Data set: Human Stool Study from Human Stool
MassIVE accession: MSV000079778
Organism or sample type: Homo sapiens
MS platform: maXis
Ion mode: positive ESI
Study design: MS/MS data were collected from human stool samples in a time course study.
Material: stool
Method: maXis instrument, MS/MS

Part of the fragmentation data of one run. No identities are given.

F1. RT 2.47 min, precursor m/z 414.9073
96.084:20 110.070:26 116.070:21 129.102:71 136.063:34 141.102:37 157.097:35 159.070:20 167.085:19 183.154:29 185.091:38 185.162:100 201.124:57 203.103:28 204.104:18 207.115:17 214.117:23 226.117:54 251.036:17 251.082:17 280.131:18 284.122:38 330.166:20 354.171:24 368.190:18 370.223:21 371.160:23 412.216:26

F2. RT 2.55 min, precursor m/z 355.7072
110.071:36 129.101:100 130.106:12 136.077:29 139.087:13 142.119:11 153.110:12 161.067:17 165.056:11 166.090:13 176.055:39 181.095:22 185.160:27 187.140:15 189.089:12 190.081:13 196.140:13 198.124:36 209.140:13 216.134:36 234.131:16 251.151:30 255.146:13 283.089:12 293.145:19 295.118:12 310.175:29 354.145:18

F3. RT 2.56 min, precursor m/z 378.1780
98.099:8 110.071:100 118.089:9 120.082:12 129.101:9 130.064:11 136.074:11 137.078:11 144.084:10 156.075:50 164.081:16 166.061:10 173.092:11 179.099:11 212.122:17 218.101:8 223.153:11 243.105:21 250.120:9 260.091:8 260.121:9 263.108:8 275.106:10 285.127:8 295.199:8 301.160:10 361.131:11 376.192:13

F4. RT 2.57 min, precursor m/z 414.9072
116.071:20 129.102:100 130.105:12 139.087:12 141.101:23 157.096:45 167.080:18 169.099:19 173.128:12 184.102:19 185.092:16 185.164:61 186.121:13 201.123:20 209.090:16 212.140:11 213.156:17 216.097:34 218.149:24 226.119:35 244.130:37 256.127:17 284.123:21 297.152:13 301.149:12 371.145:12 398.203:11 412.211:15

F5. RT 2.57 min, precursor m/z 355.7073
110.070:12 129.101:100 130.050:11 130.099:8 136.077:9 147.110:8 156.082:6 161.088:8 165.053:9 169.134:7 171.077:6 178.133:7 185.163:14 189.086:7 196.101:8 197.127:14 198.123:12 199.103:7 208.106:6 209.134:6 216.132:29 234.128:11 237.131:12 251.149:15 282.148:7 293.147:10 310.174:15 334.154:7

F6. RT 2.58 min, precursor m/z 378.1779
110.071:100 111.076:12 120.081:28 124.091:5 129.100:6 155.079:5 156.076:55 164.103:6 193.106:6 196.056:6 196.103:5 201.120:13 203.111:5 207.089:6 211.110:5 212.115:18 225.094:11 235.106:6 237.134:5 243.109:15 248.101:5 257.136:23 263.103:13 263.140:6 285.136:8 338.163:6 356.184:5 378.180:7

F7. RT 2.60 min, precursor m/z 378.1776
93.047:6 110.071:100 111.075:10 120.080:17 121.084:7 129.102:8 138.067:10 139.040:6 150.071:7 156.077:59 157.076:8 175.087:5 179.092:6 197.104:6 201.121:11 212.118:12 217.100:9 225.098:19 234.114:5 235.105:7 243.108:18 257.142:12 258.138:5 284.149:5 285.140:7 286.140:8 338.168:5 376.179:7

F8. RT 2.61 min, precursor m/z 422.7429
110.066:14 116.071:15 120.080:18 129.102:100 130.050:16 136.076:17 141.104:37 157.096:34 167.078:15 169.096:23 185.093:35 185.165:79 186.170:14 189.088:15 201.120:23 212.136:20 213.160:30 213.208:16 226.115:38 238.112:20 244.130:46 245.142:15 256.131:15 262.178:33 284.125:52 381.142:15 395.177:16 412.225:31

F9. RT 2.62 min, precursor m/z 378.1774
93.043:8 95.062:4 110.071:100 111.075:6 120.081:19 156.076:37 179.093:5 180.071:4 181.053:5 181.107:4 197.098:6 201.121:6 203.076:3 208.072:6 212.118:10 217.094:4 225.095:11 235.106:9 243.107:12 257.141:19 258.137:4 263.096:7 285.133:4 286.129:4 298.125:4 330.186:4 361.128:3 376.187:4

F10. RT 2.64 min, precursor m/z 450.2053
110.072:100 129.106:11 130.064:11 136.045:9 138.065:9 139.036:10 164.118:9 166.092:8 171.115:8 172.149:8 192.089:8 197.101:11 201.120:15 212.116:20 217.094:10 225.095:12 235.112:10 240.104:8 243.124:10 257.138:18 285.130:21 286.138:10 289.137:10 300.132:13 306.160:14 336.158:9 355.184:12 387.161:11

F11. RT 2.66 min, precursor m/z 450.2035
110.072:100 120.081:11 136.075:9 166.057:8 167.092:10 169.100:6 181.113:7 195.087:17 197.101:14 201.120:17 212.115:12 213.121:8 213.160:7 226.096:9 226.119:7 228.069:8 235.118:6 257.139:34 258.146:9 263.137:9 267.115:9 282.116:8 284.123:8 285.134:17 300.130:20 324.129:9 371.149:7 400.164:11

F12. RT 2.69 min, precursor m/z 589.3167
110.065:12 116.072:15 143.117:19 171.115:27 187.076:23 188.076:11 201.138:15 211.179:12 214.158:15 217.122:18 227.087:11 234.146:10 239.175:10 258.109:51 268.134:24 283.132:10 284.190:16 286.140:100 287.142:25 300.156:15 325.189:17 343.199:10 355.195:10 357.176:63 371.195:16 425.245:10 442.269:12 470.261:11

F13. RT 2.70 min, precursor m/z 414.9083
129.102:100 141.102:22 147.111:7 157.097:34 169.097:14 173.128:17 185.091:24 185.164:51 186.123:12 186.168:7 194.128:13 201.122:15 209.093:9 212.139:7 213.158:14 216.097:20 218.148:21 226.118:25 244.128:17 283.139:7 284.123:26 297.157:8 315.163:12 327.169:8 349.693:8 354.175:7 380.192:7 412.220:8

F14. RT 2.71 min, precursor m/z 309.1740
115.054:10 117.055:5 129.102:74 130.064:35 130.104:10 131.067:5 132.080:48 133.083:6 139.086:7 141.104:9 142.065:17 144.079:9 158.083:8 159.091:62 160.093:7 169.083:8 169.096:9 170.059:100 171.062:11 185.105:5 186.124:24 187.085:14 187.125:8 196.108:7 199.089:5 224.102:6 267.180:8 285.194:5

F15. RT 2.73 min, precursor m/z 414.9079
129.102:100 130.105:9 141.102:33 157.097:35 167.081:11 169.097:16 173.129:11 185.091:18 185.164:46 186.124:8 194.128:7 201.123:17 209.091:10 213.159:11 216.097:22 218.150:27 226.118:22 238.118:8 244.127:20 256.128:6 284.124:21 297.155:9 315.166:10 345.177:6 354.177:8 371.154:6 398.206:7 412.219:9

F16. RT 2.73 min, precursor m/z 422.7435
116.071:18 129.102:97 141.101:30 144.074:18 156.099:14 157.097:35 161.091:15 165.060:16 169.098:25 185.092:58 185.164:100 195.074:20 209.090:27 213.157:29 226.118:34 227.113:16 238.117:34 244.129:18 256.129:19 262.171:36 264.140:21 280.164:16 284.124:35 315.166:18 359.191:22 371.158:24 377.197:14 412.219:27

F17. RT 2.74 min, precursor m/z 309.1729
99.056:12 115.055:17 129.102:100 130.065:28 130.104:8 132.080:59 133.084:9 139.085:6 141.100:9 142.065:17 157.079:9 158.084:14 159.090:72 160.093:8 169.079:7 170.059:92 171.064:8 171.091:6 185.105:11 186.123:33 187.085:25 196.112:7 224.102:7 227.078:8 227.142:6 257.195:7 267.181:11 285.191:9

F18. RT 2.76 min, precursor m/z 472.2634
110.071:45 122.066:25 129.099:83 130.050:32 141.105:40 150.096:28 157.096:27 168.065:26 169.070:25 185.090:36 185.164:100 186.119:44 200.137:29 207.052:26 212.139:26 213.158:48 216.127:36 218.147:36 227.092:29 228.107:27 230.133:27 245.114:36 284.119:65 302.157:30 309.147:26 408.224:34 413.214:31 472.265:29

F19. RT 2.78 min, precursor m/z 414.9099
129.102:100 130.105:7 141.102:27 157.097:31 167.081:9 169.096:17 173.127:9 185.091:19 185.164:45 186.123:8 194.127:6 201.122:14 209.091:8 212.138:6 213.159:11 216.097:19 218.149:23 226.118:18 238.118:7 244.128:15 283.139:7 284.124:24 297.155:6 309.153:7 315.166:8 354.177:7 380.191:6 412.217:10

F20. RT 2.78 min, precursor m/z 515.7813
129.102:100 141.105:29 157.097:53 173.125:23 178.062:25 184.104:25 185.091:28 185.164:79 186.170:28 197.082:23 201.127:33 209.089:24 213.160:32 228.170:23 231.107:53 284.125:23 287.105:26 299.176:25 340.214:26 341.215:28 350.189:27 397.206:24 412.212:41 415.265:22 459.230:24 472.265:26 472.763:45 515.786:55

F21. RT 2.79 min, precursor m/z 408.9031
110.071:100 110.096:28 116.072:19 120.082:31 129.102:26 134.081:25 144.067:29 150.058:20 156.083:24 165.049:20 169.095:20 178.133:53 180.118:20 198.126:23 199.105:40 204.101:20 214.116:20 217.124:25 223.150:58 227.100:41 237.127:21 251.149:52 252.155:24 270.158:23 290.158:48 295.119:22 352.192:34 406.232:20

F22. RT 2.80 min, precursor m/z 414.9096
129.102:100 130.105:9 141.102:25 157.097:27 167.081:11 169.096:18 173.127:9 185.091:17 185.164:41 186.123:7 194.126:6 201.122:14 209.090:9 212.138:6 213.159:12 216.096:21 218.150:25 226.118:17 238.118:7 244.128:16 283.140:7 284.124:22 297.154:7 309.156:6 315.165:9 327.166:6 354.176:8 412.219:8

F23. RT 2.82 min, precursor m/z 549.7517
110.072:100 111.074:5 120.081:6 130.049:11 147.076:20 195.086:9 197.102:5 212.116:12 218.111:8 225.097:7 257.138:28 258.141:6 264.106:4 282.118:6 285.134:20 353.152:5 355.172:8 369.170:7 382.149:6 397.681:11 398.185:5 400.159:12 432.193:7 441.200:10 441.700:7 499.222:5 513.243:5 549.750:8

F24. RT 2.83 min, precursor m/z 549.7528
110.071:100 111.074:5 120.080:4 130.049:13 147.076:12 179.091:3 195.087:8 197.103:4 199.105:3 201.086:3 212.117:11 218.111:5 225.099:5 257.139:19 263.099:4 282.117:7 285.133:13 286.136:4 353.155:3 355.174:6 369.172:7 382.149:4 397.681:9 400.160:8 432.193:5 441.198:9 499.226:4 549.752:8

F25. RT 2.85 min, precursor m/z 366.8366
93.046:4 110.071:100 111.075:10 120.080:8 130.049:21 138.064:3 167.092:5 179.092:4 195.087:6 197.103:8 201.124:4 208.073:3 212.118:11 217.097:3 225.095:6 235.108:4 236.110:3 257.139:19 258.141:5 263.101:5 264.110:3 281.145:4 284.150:6 285.134:17 286.140:4 338.160:4 346.170:3 355.173:4

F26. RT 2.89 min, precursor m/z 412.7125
102.054:11 110.072:32 129.102:50 130.050:25 141.103:14 148.061:35 157.096:17 164.118:16 166.060:51 167.080:11 173.126:12 185.092:13 185.164:36 209.137:22 218.148:17 220.108:45 223.156:19 226.116:13 227.102:11 237.134:100 238.135:12 241.083:14 244.127:11 251.151:32 284.123:14 334.185:12 350.218:36 352.192:13

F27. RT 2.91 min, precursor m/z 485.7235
93.045:7 110.071:100 111.074:6 120.080:8 132.101:14 141.066:10 143.117:27 159.076:38 171.112:42 187.071:44 195.084:5 203.138:17 212.115:13 214.155:6 225.099:7 257.140:23 258.108:14 258.141:7 285.133:20 286.139:44 287.143:10 318.165:6 355.172:7 357.175:6 369.171:6 371.172:9 382.147:5 400.161:9

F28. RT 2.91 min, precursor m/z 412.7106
102.055:8 110.071:38 129.102:15 130.048:25 148.060:27 164.119:9 166.061:45 185.090:8 185.166:7 199.107:10 209.140:31 220.108:31 223.155:12 227.103:12 237.134:100 238.137:14 241.082:6 244.128:6 251.150:27 284.122:6 290.159:8 316.175:10 324.202:7 334.189:9 350.217:35 351.217:9 352.200:10 380.193:14

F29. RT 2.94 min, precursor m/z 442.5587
110.072:100 111.073:7 120.080:10 129.102:9 130.086:13 147.112:10 179.093:5 183.110:5 195.087:9 197.102:4 198.089:6 200.102:5 201.121:5 212.116:10 225.098:6 235.107:6 246.179:5 257.139:20 263.102:5 264.108:4 282.120:7 285.135:12 355.172:4 369.166:6 382.150:9 397.684:6 400.161:12 432.195:6

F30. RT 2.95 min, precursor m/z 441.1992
110.071:100 111.074:7 120.081:11 129.102:8 130.086:8 147.112:11 179.093:4 195.087:8 198.085:5 201.121:4 212.116:11 216.096:4 225.097:4 246.179:4 257.139:18 258.140:4 263.103:5 282.119:4 285.133:13 344.151:5 355.171:5 369.170:4 369.671:4 382.148:9 397.681:5 400.162:12 432.196:4 441.199:6

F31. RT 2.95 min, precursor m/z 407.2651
110.070:20 112.074:14 116.066:11 120.080:42 129.102:100 130.107:13 136.073:13 143.117:19 148.108:13 186.129:16 192.070:10 197.164:12 200.104:13 226.154:23 227.098:12 229.158:12 231.149:22 246.181:16 248.177:18 253.171:11 258.155:17 276.165:15 279.168:12 284.144:11 294.183:14 343.238:12 405.176:11 407.259:23

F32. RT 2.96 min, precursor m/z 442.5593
110.071:100 111.074:9 120.080:10 129.102:8 130.086:9 147.113:7 179.093:4 195.087:10 197.103:5 198.088:4 200.102:6 201.119:4 212.119:5 216.096:4 225.097:5 246.182:5 257.139:18 258.143:4 263.102:4 282.116:6 285.135:14 286.140:4 344.149:3 355.172:4 369.168:3 382.150:5 397.681:3 400.161:12

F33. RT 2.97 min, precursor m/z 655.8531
110.072:21 129.101:12 164.117:10 166.061:53 171.113:13 199.106:8 201.123:7 209.138:19 220.107:30 223.155:17 227.103:7 237.134:100 238.135:9 251.150:16 263.141:11 350.216:44 351.221:11 352.198:11 356.144:10 433.256:7 451.268:17 453.252:7 485.240:7 546.786:10 606.313:7 606.832:9 642.311:10 655.856:8

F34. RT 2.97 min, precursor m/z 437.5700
102.055:10 110.071:50 120.065:27 129.102:33 131.081:7 143.116:8 164.117:19 166.061:62 171.113:8 180.111:11 183.148:7 199.107:16 209.140:27 220.107:26 223.155:14 227.101:17 237.134:100 238.137:12 240.133:19 251.150:25 290.157:6 316.178:9 328.153:6 350.220:27 351.219:8 352.200:9 356.145:9 380.192:9

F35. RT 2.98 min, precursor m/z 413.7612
110.071:21 120.085:21 129.101:100 141.101:24 164.118:18 166.060:25 169.098:18 180.099:19 185.090:22 185.164:22 191.079:15 209.141:22 212.137:16 215.135:17 216.101:27 218.151:17 219.127:18 220.106:26 223.152:19 226.119:18 237.134:72 251.145:17 253.159:18 290.163:20 350.214:22 371.211:24 380.186:19 398.203:16

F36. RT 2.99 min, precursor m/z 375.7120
103.054:14 113.107:6 120.081:100 121.083:11 129.102:32 130.103:5 138.092:7 141.100:20 151.089:5 155.118:15 159.078:8 166.089:7 168.113:12 183.112:14 185.126:6 186.127:10 196.108:6 200.140:41 224.177:6 237.122:7 252.172:9 259.175:5 277.154:6 287.174:6 294.180:9 309.190:5 327.199:6 336.199:5

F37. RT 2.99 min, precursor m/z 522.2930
129.101:44 141.103:12 157.095:26 167.080:9 169.098:12 173.091:9 173.129:10 185.091:25 185.164:100 186.169:14 187.104:10 201.125:15 209.089:8 213.158:42 214.165:9 226.119:16 244.128:33 256.128:15 283.134:11 284.125:26 300.190:10 301.145:8 371.153:11 372.700:31 373.200:11 412.219:13 499.252:11 513.257:9

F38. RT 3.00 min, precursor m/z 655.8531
110.074:26 116.072:29 120.081:18 129.101:33 136.075:38 166.060:52 175.122:20 209.137:39 216.103:24 220.106:26 221.090:34 223.148:28 227.102:21 237.134:100 263.142:40 267.072:20 287.134:29 350.219:26 356.147:21 400.221:21 443.270:24 451.271:25 454.233:18 454.718:46 484.243:18 488.271:31 553.289:29 570.334:24

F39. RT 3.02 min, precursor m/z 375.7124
103.055:13 120.081:100 121.083:8 129.102:28 131.081:5 138.093:7 139.088:5 141.102:13 155.117:15 156.121:4 167.115:5 168.112:9 169.097:5 183.113:20 185.130:6 186.125:12 196.106:6 200.140:23 221.125:9 228.131:6 231.148:5 237.123:6 252.170:12 259.176:6 269.161:7 277.157:6 294.181:6 322.180:5

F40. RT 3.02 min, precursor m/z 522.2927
120.081:8 129.103:31 141.103:12 157.096:23 167.080:13 169.098:16 185.093:15 185.164:100 186.166:12 201.122:10 213.159:56 214.163:13 226.118:14 244.130:35 256.130:9 284.124:37 300.190:15 315.167:12 333.175:9 350.197:11 371.154:16 372.697:29 373.199:16 412.217:15 416.215:17 461.274:14 499.249:12 513.264:8

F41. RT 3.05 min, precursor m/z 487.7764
103.054:7 112.087:18 120.080:41 121.083:8 129.102:23 130.087:22 136.080:8 147.112:20 169.133:11 175.087:6 211.154:20 220.108:7 228.183:10 234.122:13 239.153:7 255.189:6 294.182:18 295.177:10 299.218:17 312.156:8 354.178:17 355.188:7 371.204:100 372.204:20 408.222:8 468.258:22 469.253:7 487.774:18

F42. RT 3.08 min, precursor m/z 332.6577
93.047:3 101.071:3 103.055:3 107.051:4 110.071:37 111.072:5 119.049:5 120.081:19 121.083:3 135.066:10 136.075:49 137.077:6 146.061:3 156.076:100 157.080:6 162.101:4 166.060:5 174.092:14 192.101:13 193.099:7 207.120:5 217.130:3 235.117:25 236.121:4 237.120:14 238.127:3 253.129:21 254.129:3

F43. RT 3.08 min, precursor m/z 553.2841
110.071:54 120.079:24 129.102:36 136.075:51 157.133:50 167.082:21 171.112:92 175.117:20 181.107:20 185.092:21 192.074:23 199.107:77 200.112:20 201.080:26 203.099:22 207.112:83 209.102:60 209.131:19 221.113:57 231.102:28 248.111:19 282.144:33 300.153:22 304.162:20 318.165:100 319.166:28 337.200:24 488.282:28

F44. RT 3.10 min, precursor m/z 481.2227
103.054:8 110.071:45 120.081:100 121.084:12 130.049:21 147.075:15 167.092:5 179.091:5 191.116:5 195.087:16 196.090:4 197.102:8 201.122:8 207.086:5 208.070:4 217.096:11 225.097:20 235.106:13 254.125:4 263.102:9 264.107:6 282.120:14 310.113:3 338.181:4 351.141:4 353.155:4 369.153:3 453.213:4

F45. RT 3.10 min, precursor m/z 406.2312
101.070:6 128.107:16 129.102:78 130.105:6 136.075:6 147.112:4 152.106:3 155.116:4 161.091:5 171.111:3 173.127:100 174.130:9 181.095:3 182.081:3 185.164:3 187.144:3 189.086:3 197.127:6 198.123:8 201.121:10 216.133:28 217.135:3 255.145:3 281.161:3 293.149:4 310.175:15 311.177:3 397.207:7

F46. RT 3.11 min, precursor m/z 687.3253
110.072:28 129.100:4 136.085:13 164.081:7 166.060:24 175.119:12 181.107:41 182.111:6 187.071:4 192.077:27 193.080:4 201.084:5 209.102:100 210.105:8 237.132:7 258.106:4 266.125:4 269.126:4 280.138:31 281.138:4 337.160:5 403.158:4 466.204:5 488.277:7 651.808:8 652.306:5 670.311:5 687.327:20

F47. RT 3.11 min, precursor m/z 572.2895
110.069:50 116.071:27 120.079:39 129.101:100 136.077:43 169.095:23 173.092:26 173.128:33 175.117:39 181.112:36 186.117:48 198.118:24 201.124:27 209.099:41 210.078:29 235.113:26 258.109:24 265.081:24 265.121:23 266.120:36 269.118:28 304.163:23 311.125:28 350.213:23 396.208:22 400.215:24 488.283:22 489.284:26

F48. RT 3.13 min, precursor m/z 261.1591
104.066:19 110.075:18 110.973:16 120.080:100 130.065:20 131.950:19 135.048:19 136.075:16 137.035:16 141.103:18 144.114:20 145.069:31 146.100:19 148.085:22 151.034:17 154.123:16 155.041:17 160.077:17 162.090:28 170.067:25 171.051:26 171.816:16 175.085:18 175.108:18 181.071:16 192.922:17 213.084:17 246.177:17

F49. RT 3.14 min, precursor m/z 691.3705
120.081:12 129.104:21 166.061:29 167.062:14 191.102:11 209.105:12 209.135:23 220.109:24 223.153:17 226.093:14 237.133:100 238.131:19 240.131:17 251.152:16 258.104:11 272.167:12 345.108:12 350.219:29 351.224:15 352.205:14 356.144:14 451.268:21 457.186:11 466.248:12 523.121:11 642.316:18 689.288:12 691.367:19

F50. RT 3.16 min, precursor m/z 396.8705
103.054:14 110.071:36 120.081:100 121.083:8 129.102:7 130.086:11 147.112:8 152.080:4 156.103:3 167.092:5 179.091:5 183.112:5 195.087:13 197.102:8 198.086:5 200.101:4 201.122:26 208.070:5 217.096:3 225.098:16 229.116:4 233.123:3 235.107:3 246.180:4 264.108:5 282.119:10 353.155:4 370.181:3

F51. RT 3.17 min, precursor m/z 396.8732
103.054:19 110.071:34 120.081:100 121.083:9 129.101:6 130.085:10 141.101:3 147.112:8 152.081:3 156.101:4 167.092:5 179.091:5 183.112:5 195.086:13 197.102:8 198.088:3 200.101:4 201.122:23 202.123:3 208.070:4 217.096:3 225.097:15 229.118:3 233.124:3 235.108:3 246.179:4 264.108:5 282.119:10
